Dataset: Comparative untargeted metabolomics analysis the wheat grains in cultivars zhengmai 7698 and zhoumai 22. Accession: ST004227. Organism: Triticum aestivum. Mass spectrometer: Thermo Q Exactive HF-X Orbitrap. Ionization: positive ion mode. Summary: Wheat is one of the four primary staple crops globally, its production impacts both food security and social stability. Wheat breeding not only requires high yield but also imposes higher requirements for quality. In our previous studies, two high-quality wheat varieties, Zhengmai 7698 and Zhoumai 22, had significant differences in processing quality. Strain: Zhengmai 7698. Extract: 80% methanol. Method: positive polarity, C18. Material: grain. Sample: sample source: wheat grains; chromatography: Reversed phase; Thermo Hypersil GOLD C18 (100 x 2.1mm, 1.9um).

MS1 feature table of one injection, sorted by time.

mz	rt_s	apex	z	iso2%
463.1240	329	3.5e6	-	-
309.1311	329	3.5e6	-	-
358.1474	329	3.5e6	-	-
116.9862	329	2.1e7	-	-
183.0993	329	1.2e7	-	-
361.1474	329	7.7e6	-	-
169.0470	329	6.3e6	-	-
521.2207	329	3.8e6	-	-
159.1018	330	1.0e7	-	-
421.1837	330	9.8e6	1	-
288.0845	330	5.4e6	-	-
335.1340	330	4.7e6	-	-
527.1532	330	4.4e6	-	-
397.1086	330	4.3e6	-	-
381.1887	330	4.3e6	-	-
683.2317	330	3.6e6	-	-
437.0968	330	3.5e6	-	-
467.1528	331	1.9e7	1	-
401.1216	331	7.8e6	1	-
445.1705	331	7.3e6	1	-
249.1107	331	1.7e7	1	-
453.2462	331	5.9e6	1	-
639.1917	331	4.7e6	1	-
404.1554	331	3.5e6	-	-
183.0656	332	2.4e7	1	-
235.0943	332	9.3e6	-	-
155.0704	332	5.1e6	-	-
221.0786	332	5.0e6	-	-
370.1215	332	3.9e6	-	-
497.1425	332	3.3e6	-	-
617.1846	332	3.3e6	-	-
240.0845	332	1.6e7	1	-
457.1474	332	7.9e6	1	-
165.0884	332	6.1e6	-	-
172.0970	332	5.5e6	-	-
218.1026	332	5.1e6	-	-
461.1631	332	4.8e6	-	-
149.0962	332	4.7e6	-	-
255.1208	332	3.8e6	-	-
313.0797	332	3.6e6	-	-
433.2783	333	2.2e7	1	12
425.1785	333	2.1e7	-	-
241.1435	333	1.8e7	1	-
125.0599	333	1.1e7	-	-
210.1103	333	9.4e6	-	-
185.0813	333	8.2e6	-	-
171.0991	333	7.4e6	-	-
215.1256	333	5.0e6	-	-
357.1162	333	4.8e6	-	-
254.1366	333	4.7e6	-	-
493.1895	333	1.5e7	1	-
511.1791	333	4.5e6	-	-
226.1416	334	1.8e7	1	-
195.0657	334	1.6e7	1	-
485.1594	334	1.1e7	1	-
194.1154	334	1.1e7	-	-
135.0441	334	7.3e6	-	-
411.1054	334	7.2e6	-	-
207.0992	334	4.8e6	-	-
270.0950	334	4.5e6	-	-
137.0598	334	3.9e6	-	-
237.1100	335	1.7e7	1	-
256.0794	335	6.4e6	-	-
279.1205	335	4.9e6	-	-
411.0901	335	4.9e6	-	-
356.1163	335	6.4e6	-	-
471.1267	335	4.5e6	-	-
195.1021	336	1.7e7	1	-
473.1997	336	1.6e7	1	-
429.2464	336	1.5e7	1	-
431.2629	336	1.2e7	1	-
209.0812	336	1.1e7	1	-
217.0837	336	1.0e7	-	-
167.0706	336	9.8e6	-	-
239.1258	336	7.4e6	-	-
259.0943	336	7.1e6	-	-
299.0867	336	4.2e6	-	-
119.0494	336	3.5e6	-	-
239.0892	336	1.1e7	-	-
189.1276	336	8.2e6	-	-
441.1160	336	7.7e6	1	-
427.2306	336	7.2e6	-	-
175.0392	336	6.7e6	-	-
577.3201	336	6.5e6	1	19
983.2799	336	6.4e6	1	-
811.2793	336	5.4e6	1	-
135.0805	336	4.4e6	-	-
575.3040	336	4.3e6	1	-
681.2158	336	4.2e6	-	-
427.1368	336	3.9e6	-	-
341.1572	336	3.5e6	-	-
207.1382	337	1.0e7	1	-
223.0942	337	5.7e6	-	-
225.1488	337	5.5e6	-	-
426.1819	337	4.6e6	-	-
475.3257	337	3.3e6	-	-
167.1041	338	8.5e6	-	-
241.0684	338	6.7e6	-	-
651.2054	338	3.5e6	1	-
459.2569	338	1.0e7	1	-
